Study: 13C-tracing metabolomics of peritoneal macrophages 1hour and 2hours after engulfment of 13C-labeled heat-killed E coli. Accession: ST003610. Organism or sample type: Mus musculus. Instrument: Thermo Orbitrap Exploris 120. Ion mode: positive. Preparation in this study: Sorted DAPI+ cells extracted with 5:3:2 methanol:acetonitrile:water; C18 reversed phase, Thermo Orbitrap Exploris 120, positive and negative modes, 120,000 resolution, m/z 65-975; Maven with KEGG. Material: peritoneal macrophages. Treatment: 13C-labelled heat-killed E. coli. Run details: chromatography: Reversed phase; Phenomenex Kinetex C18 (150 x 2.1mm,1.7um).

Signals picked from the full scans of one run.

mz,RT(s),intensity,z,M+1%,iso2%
132.066,37,1.5e5,-,-,-
285.903,37,1.5e5,-,-,-
274.990,37,1.5e5,-,-,-
214.969,37,1.3e5,-,-,-
182.022,37,1.3e5,-,-,-
305.919,37,1.1e5,-,-,-
287.900,37,1.1e5,-,-,-
192.987,37,1.0e5,-,-,-
214.051,37,1.0e5,-,-,-
240.096,37,9.5e4,-,-,-
206.894,37,8.7e4,-,-,-
198.085,37,8.6e4,-,-,-
319.949,37,8.2e4,-,-,-
87.044,37,7.6e4,-,-,-
343.862,37,7.2e4,-,-,-
235.967,37,7.0e4,-,-,-
208.891,37,7.0e4,-,-,-
272.172,37,6.8e4,-,-,-
229.941,37,6.6e4,-,-,-
345.859,37,6.4e4,-,-,-
270.106,37,6.3e4,-,-,-
189.087,37,6.2e4,-,-,-
86.060,37,5.9e4,-,-,-
269.040,37,5.8e4,-,-,-
210.998,37,5.2e4,-,-,-
84.045,37,5.1e4,-,-,-
213.048,37,5.1e4,-,-,-
221.988,37,4.9e4,-,-,-
427.095,37,4.8e4,-,-,-
313.941,37,4.6e4,-,-,-
354.780,37,4.5e4,-,-,-
387.921,37,4.5e4,-,-,-
213.098,37,4.4e4,-,-,-
192.024,37,7.6e5,1,10,-
180.904,37,5.0e5,-,-,-
153.077,37,4.8e5,-,-,-
222.889,37,4.8e5,-,-,-
151.071,37,3.8e5,-,-,-
114.066,37,3.4e5,-,-,-
164.029,37,3.0e5,-,-,-
214.006,37,2.9e5,-,-,-
256.821,37,2.4e5,-,-,-
158.922,37,2.2e5,-,-,-
280.847,37,2.0e5,-,-,-
311.983,37,2.0e5,-,-,-
96.922,37,1.9e5,-,-,-
224.886,37,1.7e5,-,-,-
199.069,37,1.6e5,-,-,-
271.965,37,1.5e5,-,-,-
254.824,37,1.5e5,-,-,-
248.197,37,1.5e5,-,-,-
238.863,37,1.3e5,-,-,-
282.844,37,1.2e5,-,-,-
342.847,37,1.2e5,-,-,-
409.904,37,1.2e5,-,-,-
198.862,37,1.1e5,-,-,-
333.965,37,1.1e5,-,-,-
296.821,37,1.1e5,-,-,-
140.904,37,1.1e5,-,-,-
347.903,37,1.0e5,-,-,-
187.071,37,1.0e5,-,-,-
258.818,37,9.8e4,-,-,-
290.001,37,9.8e4,-,-,-
207.998,37,8.5e4,-,-,-
197.041,37,8.0e4,-,-,-
340.803,37,7.5e4,-,-,-
298.818,37,7.4e4,-,-,-
338.806,37,7.3e4,-,-,-
240.925,37,6.8e4,-,-,-
260.862,37,6.7e4,-,-,-
272.795,37,6.3e4,-,-,-
314.779,37,6.2e4,-,-,-
195.034,37,6.2e4,-,-,-
300.863,37,5.7e4,-,-,-
404.848,37,5.7e4,-,-,-
283.988,37,5.3e4,-,-,-
374.735,37,4.9e4,-,-,-
356.777,37,4.8e4,-,-,-
270.798,37,4.6e4,-,-,-
336.840,37,4.5e4,-,-,-
80.948,37,8.2e5,-,-,-
262.907,37,5.6e5,-,-,-
348.090,37,4.2e5,1,11,-
177.087,37,3.8e5,-,-,-
235.092,37,3.8e5,1,8,-
205.068,37,2.4e5,-,-,-
326.108,37,2.3e5,-,-,-
82.945,37,2.1e5,-,-,-
138.907,37,1.8e5,-,-,-
257.074,37,1.7e5,-,-,-
284.889,37,1.5e5,-,-,-
278.881,37,1.3e5,-,-,-
370.072,37,1.3e5,-,-,-
196.865,37,1.2e5,-,-,-
382.866,37,1.2e5,-,-,-
290.087,37,1.2e5,-,-,-
219.026,37,1.0e5,-,-,-
308.098,37,9.6e4,-,-,-
377.146,37,6.8e4,-,-,-
221.051,37,6.6e4,-,-,-
243.095,37,6.1e4,-,-,-
279.056,37,5.7e4,-,-,-
358.821,37,5.4e4,-,-,-
80.050,37,5.1e4,-,-,-
240.860,37,5.1e4,-,-,-
243.027,37,5.0e4,-,-,-
274.839,37,5.0e4,-,-,-
140.011,37,4.5e4,-,-,-
112.896,37,4.4e4,-,-,-
249.156,37,9.1e5,-,-,-
116.071,37,6.9e5,-,-,-
133.080,37,3.0e5,-,-,-
323.011,37,2.3e5,-,-,-
74.060,37,1.9e5,-,-,-
221.113,37,1.6e5,-,-,-
258.865,37,1.0e5,-,-,-
568.185,37,9.7e4,-,-,-
365.105,37,9.0e4,-,-,-
546.203,37,7.1e4,-,-,-
113.000,37,7.1e4,-,-,-
154.059,37,7.1e4,-,-,-
227.064,37,6.5e4,-,-,-
318.970,37,5.9e4,-,-,-
335.064,37,5.6e4,-,-,-
298.101,37,5.3e4,-,-,-
240.644,37,4.8e4,-,-,-
261.037,37,4.4e4,-,-,-
161.092,38,4.6e5,-,-,-
146.118,38,4.5e5,-,-,-
125.037,38,2.0e5,-,-,-
276.119,38,1.9e5,-,-,-
320.866,38,1.3e5,-,-,-
165.991,38,1.2e5,-,-,-
271.090,38,1.2e5,-,-,-
183.074,38,9.3e4,-,-,-
212.043,38,8.8e4,-,-,-
155.592,38,8.6e4,-,-,-
306.049,38,6.8e4,-,-,-
133.074,38,6.6e4,-,-,-
105.001,38,5.1e4,-,-,-
117.074,38,4.9e5,-,-,-
219.098,38,3.6e5,-,-,-
249.108,38,3.1e5,-,-,-
191.103,38,3.0e5,-,-,-
255.145,38,2.3e5,-,-,-
119.081,38,2.0e5,-,-,-
263.087,38,1.6e5,-,-,-
205.082,38,1.5e5,-,-,-
332.095,38,1.3e5,-,-,-
241.079,38,1.2e5,-,-,-
406.132,38,1.1e5,-,-,-
231.098,38,8.6e4,-,-,-
310.113,38,8.6e4,-,-,-
70.065,38,7.5e4,-,-,-
213.085,38,7.4e4,-,-,-
179.048,38,6.7e4,-,-,-
285.069,38,6.4e4,-,-,-
244.129,38,5.9e4,-,-,-
319.140,38,5.7e4,-,-,-
384.150,38,4.7e4,-,-,-
277.103,38,1.8e5,-,-,-
120.084,38,1.7e5,-,-,-
389.973,38,1.5e5,-,-,-
201.087,38,1.2e5,-,-,-
369.007,38,1.1e5,-,-,-
246.181,38,1.1e5,-,-,-
332.562,38,1.1e5,-,-,-
134.118,38,6.3e4,-,-,-
582.061,38,6.3e4,-,-,-
100.592,38,4.9e4,-,-,-
299.014,38,4.6e4,-,-,-
664.117,38,4.6e4,-,-,-
329.159,38,4.5e4,-,-,-
244.093,39,4.0e5,-,-,-
135.084,39,3.6e5,-,-,-
325.043,39,3.5e5,-,-,-
347.025,39,3.3e5,-,-,-
370.052,39,2.5e5,-,-,-
418.199,39,1.8e5,-,-,-
208.982,39,1.8e5,-,-,-
131.104,39,1.7e5,-,-,-
282.179,39,1.3e5,-,-,-
244.079,39,1.1e5,-,-,-
173.092,39,7.8e4,-,-,-
230.964,39,7.4e4,-,-,-
487.950,39,5.3e4,-,-,-
324.059,39,7.1e5,-,-,-
230.096,39,6.6e5,-,-,-
260.197,39,6.2e5,1,13,-
338.182,39,6.1e5,1,16,-
274.187,39,3.9e5,-,-,-
367.991,39,3.8e5,1,11,-
112.051,39,3.3e5,-,-,-
169.595,39,2.8e5,2,34,-
346.041,39,2.3e5,-,-,-
232.129,39,1.7e5,-,-,-
337.062,39,1.2e5,-,-,-
217.118,39,1.0e5,-,-,-
238.928,39,8.2e4,-,-,-
86.097,39,6.9e4,-,-,-
